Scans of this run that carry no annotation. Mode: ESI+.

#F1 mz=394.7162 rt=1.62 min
strong (>30%): 371.2406 286.1536 269.1256 243.1333 241.1311 197.1293
medium (5-30%): 383.2472 382.2152 381.2221 372.2420 306.1635 287.1566 270.1447 258.1589 244.1397 243.1647 241.0825 227.1002 213.0840 195.0787 167.0859 157.1138

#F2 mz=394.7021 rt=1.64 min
strong (>30%): 371.2388 286.1522 258.1493 243.1284 241.1301 197.1300
medium (5-30%): 382.2077 381.2326 372.2465 354.1602 287.1643 269.1241 244.1740 227.1057 199.1066 198.1287 195.0725 186.1355 170.0756 157.1110 154.0887 151.0798

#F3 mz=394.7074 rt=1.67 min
strong (>30%): 372.2408 371.2389 286.1488 269.1197 258.1536 243.1355 241.1257 197.1304 154.0901
medium (5-30%): 382.2159 381.2283 371.2775 311.0874 287.1445 245.1450 241.0778 226.1223 225.1164 199.1057 198.1362 195.0795 181.0917

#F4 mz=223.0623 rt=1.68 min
strong (>30%): 209.0111 191.0000
medium (5-30%): 212.8736 211.0068 208.0321 207.0636 207.0347 203.9593 195.1152 192.0159 191.1430 189.0368 180.9816 169.0771 165.9830 162.9705 159.9830 156.9477 152.9453 149.0251 146.9837 146.0001

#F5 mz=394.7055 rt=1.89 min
strong (>30%): 371.2447 286.1483 243.1316 241.1312
medium (5-30%): 382.2246 382.1992 372.2483 354.1682 329.1733 311.1570 308.1581 302.7011 269.1194 269.0073 258.1692 244.1305 225.1154 198.1472 198.1207 197.1305 185.1676 157.1146

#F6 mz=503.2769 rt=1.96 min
strong (>30%): 243.1329 215.1390 197.1307
medium (5-30%): 372.1813 354.1628 324.8200 305.0618 280.8920 261.1401 245.1680 244.1352 242.1457 241.0773 240.1332 231.0957 225.1303 216.1328 213.0924 198.1294 173.1287 173.0951 167.0870

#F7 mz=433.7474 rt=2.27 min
strong (>30%): 428.2556 276.9976
medium (5-30%): 429.2541 412.2651 397.0308 393.2955 371.2460 323.8899 307.8879 281.1743 280.1666 275.0074 269.0291 244.1231 216.9760 209.0938 199.1085 186.9712 181.0962 174.9695 169.1301 152.9641

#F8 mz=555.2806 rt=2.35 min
strong (>30%): 309.1839 273.1821
medium (5-30%): 503.3148 410.2143 402.8406 363.9169 352.1951 310.1804 297.1884 244.1282 232.1786 231.1715 230.1354 228.1979 228.1190 227.1735 216.1508 216.1185 212.1236 198.1109 150.0928 147.0820

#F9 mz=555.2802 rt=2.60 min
strong (>30%): 309.1837 273.1802
medium (5-30%): 492.5441 492.2789 442.7811 398.7830 390.4424 382.3954 381.9677 376.6870 369.9106 365.7739 362.7982 357.2035 354.8455 316.7884 271.0373 244.1214 231.1712 227.1724 216.1286 174.1107

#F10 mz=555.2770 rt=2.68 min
strong (>30%): 309.1854 273.1813
medium (5-30%): 498.2108 375.2175 357.2120 354.2503 339.1822 313.9185 311.1933 310.2169 310.1833 304.8223 294.1837 279.1316 274.1831 245.1120 232.1726 231.1724 230.1414 216.1194 194.1171 164.1119

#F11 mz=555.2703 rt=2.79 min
strong (>30%): 309.1810 273.1811 231.1694
medium (5-30%): 520.2669 487.8445 378.1882 354.1186 339.1924 334.1845 297.1921 274.1789 244.1281 221.0349 217.1271 216.1447 212.1235 210.1152 199.1853 198.1092 164.1120 147.0779 145.0481

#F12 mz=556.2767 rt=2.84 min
strong (>30%): 309.1805 273.1817 231.1701
medium (5-30%): 357.1982 340.1976 339.1921 311.1918 310.1776 309.2401 297.1799 279.1297 276.9938 274.1817 245.1116 233.1284 232.1776 230.1341 222.9073 216.1189 212.1338 164.1089 160.0960

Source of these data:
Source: Pseudomonas psychrophila
Study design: Pseudomonas psychrophila JB418 was grown on 10% cheese curd agar and extracted with acetonitrile for LC-MS/MS. Individual biological replicates, a pooled replicate, medium controls and solvent blanks were analysed.
Run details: extract: acetonitrile; method: Bruker compact qTOF, 90% methanol; strain: JB418; medium: 10% cheese curd agar
Project: 20200311 Pseudomonas psychrophila sp JB418 MS2
Keywords: Pseudomonas psychrophila
MassIVE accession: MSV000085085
